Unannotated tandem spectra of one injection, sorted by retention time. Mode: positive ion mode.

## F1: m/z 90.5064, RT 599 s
88.0226	999
87.0032	975
79.0177	814
88.0028	578
78.9957	131
89.0000	112
78.0001	107
80.0204	105
88.9137	85
76.9279	82
82.0174	72

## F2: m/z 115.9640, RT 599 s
115.9643	999
74.9392	205
105.0194	135
92.0376	123
113.9619	123
105.9341	121
106.9453	100
85.0389	92
98.9607	60
93.0167	50
92.9611	36
97.9900	32
92.9477	30

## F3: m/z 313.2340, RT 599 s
313.2350	999
284.9184	215
266.9149	206
286.9181	206
230.8909	189
192.9053	180
291.0669	176
248.8571	156
269.1737	145
310.9312	143
247.9078	140
192.1109	138
170.8939	134
202.8945	134
294.9190	134
209.0516	132
284.1185	132
205.9786	130
289.0591	130
267.9129	127
159.0326	125
173.8984	125
249.0955	125
222.9044	123
128.8921	121
209.1119	121
249.0751	121
93.0723	116

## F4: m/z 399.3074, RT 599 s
399.3068	999
334.7567	164
351.1948	162
397.2840	162
381.3011	154
212.0922	149
397.4800	145
388.0518	138
241.1247	132
375.8752	132
377.4070	130
381.3606	130
207.0471	125
369.6610	125
196.9940	123
396.1534	123
199.0721	121
244.9119	119
383.3237	119
139.9913	115
297.1047	115
309.2194	112
378.9805	112
208.1499	110
137.1246	108
214.9142	108
279.1042	106
315.0428	106

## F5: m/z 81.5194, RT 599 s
79.0171	999
80.0115	102

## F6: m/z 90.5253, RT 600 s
88.0226	999
79.0174	649
87.0038	533
80.0347	124
87.9691	115
88.8876	90

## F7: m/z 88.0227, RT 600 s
77.9998	999
86.0041	951
77.0013	866
78.9958	590
79.9902	156

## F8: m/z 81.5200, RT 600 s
79.0170	999
80.0151	137

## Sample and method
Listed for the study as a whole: Homo sapiens, environmental samples
Acquired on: maXis
Preparation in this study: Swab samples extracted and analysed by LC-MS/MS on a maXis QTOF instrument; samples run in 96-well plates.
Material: house floor surface
Project: Amazon skin and environmental samples
Repository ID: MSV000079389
